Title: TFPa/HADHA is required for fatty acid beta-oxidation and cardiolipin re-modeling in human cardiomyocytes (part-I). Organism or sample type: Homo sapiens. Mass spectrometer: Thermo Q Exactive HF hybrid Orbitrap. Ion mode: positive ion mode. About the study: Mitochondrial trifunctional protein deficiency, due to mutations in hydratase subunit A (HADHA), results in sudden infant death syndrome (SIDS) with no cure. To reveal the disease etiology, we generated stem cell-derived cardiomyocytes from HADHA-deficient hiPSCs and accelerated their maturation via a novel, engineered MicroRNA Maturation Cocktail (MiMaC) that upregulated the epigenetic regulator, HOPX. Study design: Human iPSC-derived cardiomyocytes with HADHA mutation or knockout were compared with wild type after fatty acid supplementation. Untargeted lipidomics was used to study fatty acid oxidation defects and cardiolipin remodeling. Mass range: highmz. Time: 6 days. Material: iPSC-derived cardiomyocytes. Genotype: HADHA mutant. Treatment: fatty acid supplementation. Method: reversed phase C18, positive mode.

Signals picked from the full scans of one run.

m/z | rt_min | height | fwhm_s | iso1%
1538.9212 | 12.22 | 4.1e4 | 1 | 62
1203.1129 | 12.22 | 3.9e4 | 2 | 105
1628.0000 | 12.22 | 3.4e4 | 1 | 97
1332.4949 | 12.22 | 3.4e4 | 2 | 65
1230.1375 | 12.23 | 3.5e4 | 2 | 35
1247.1827 | 12.23 | 1.6e5 | 3 | 95
1255.1454 | 12.23 | 3.8e4 | 4 | 68
1309.1772 | 12.24 | 6.0e4 | 2 | 103
1339.0126 | 12.24 | 4.9e4 | 12 | -
1335.1901 | 12.24 | 4.2e4 | 1 | -
1261.1985 | 12.25 | 1.0e5 | 3 | 88
1397.2993 | 12.26 | 2.0e5 | 2 | 119
1413.2953 | 12.26 | 6.7e4 | 2 | 114
1461.2170 | 12.26 | 3.6e4 | 10 | -
1462.2244 | 12.27 | 3.6e5 | 2 | 110
1382.2862 | 12.27 | 1.7e5 | 2 | 118
1275.2129 | 12.27 | 1.3e5 | 2 | 85
1470.3928 | 12.27 | 9.8e4 | 2 | 63
1420.2409 | 12.27 | 8.6e4 | 2 | 99
1520.1825 | 12.27 | 8.3e4 | 2 | 140
1427.3294 | 12.27 | 7.3e4 | 2 | 77
1399.5167 | 12.27 | 6.1e4 | 2 | -
1578.1428 | 12.27 | 6.0e4 | 2 | 109
1426.3231 | 12.27 | 4.5e4 | 2 | -
1638.1056 | 12.27 | 4.5e4 | 2 | 98
1547.2008 | 12.27 | 4.4e4 | 2 | 81
1455.3717 | 12.27 | 4.3e4 | 2 | 125
1441.3572 | 12.27 | 3.9e4 | 2 | 86
1907.5179 | 12.27 | 3.4e4 | 1 | 121
1909.0155 | 12.27 | 3.3e4 | 1 | 79
1399.1102 | 12.27 | 6.1e4 | 1 | -
1489.2458 | 12.27 | 6.1e4 | 2 | 104
1401.5210 | 12.27 | 3.8e4 | 2 | -
1401.1114 | 12.27 | 3.3e4 | 1 | -
1483.4069 | 12.27 | 7.6e4 | 2 | 122
1289.2292 | 12.28 | 9.9e4 | 2 | -
1329.2340 | 12.28 | 9.5e4 | 2 | 107
1290.2319 | 12.29 | 7.5e4 | 2 | 45
1465.3588 | 12.30 | 3.9e4 | 2 | -
1303.2459 | 12.31 | 5.8e4 | 3 | 81
1373.2562 | 12.31 | 5.6e4 | 2 | 109
1466.3639 | 12.31 | 5.2e4 | 2 | -
1227.0637 | 12.31 | 3.5e4 | 2 | 87
1472.3219 | 12.32 | 1.5e5 | 1 | 118
1317.2617 | 12.32 | 5.6e4 | 2 | 95
1530.2895 | 12.32 | 6.6e4 | 2 | 119
1219.1527 | 12.32 | 6.8e4 | 2 | 85
1389.1778 | 12.33 | 8.7e4 | 12 | 120
1397.2996 | 12.33 | 6.5e4 | 2 | 105
1331.2760 | 12.33 | 4.1e4 | 2 | 95
1347.1301 | 12.33 | 4.1e4 | 11 | -
1348.1319 | 12.34 | 4.7e4 | 11 | -
1225.8362 | 12.34 | 4.6e4 | 3 | 70
1411.2133 | 12.34 | 4.1e4 | 7 | 93
1328.1140 | 12.35 | 1.3e5 | 2 | 97
1440.2393 | 12.35 | 8.3e4 | 2 | 105
1223.8369 | 12.35 | 3.8e4 | 3 | -
1535.4391 | 12.35 | 3.7e5 | 2 | 123
1260.0895 | 12.38 | 4.1e4 | 2 | 83
1603.5030 | 12.39 | 4.2e4 | 2 | 139
1373.2112 | 12.43 | 7.5e4 | 3 | 106
1735.5299 | 12.48 | 4.7e4 | 2 | 130
1709.5140 | 12.48 | 6.8e4 | 2 | 122
1528.4372 | 12.49 | 3.6e4 | 2 | -
1527.4335 | 12.50 | 3.5e4 | 2 | -
1358.2700 | 12.51 | 3.8e4 | 2 | 102
1595.4972 | 12.53 | 7.0e4 | 2 | 122
1663.5602 | 12.56 | 4.0e4 | 2 | 122
1501.3467 | 12.59 | 2.2e5 | 2 | 113
1506.3004 | 12.59 | 8.3e4 | 2 | 119
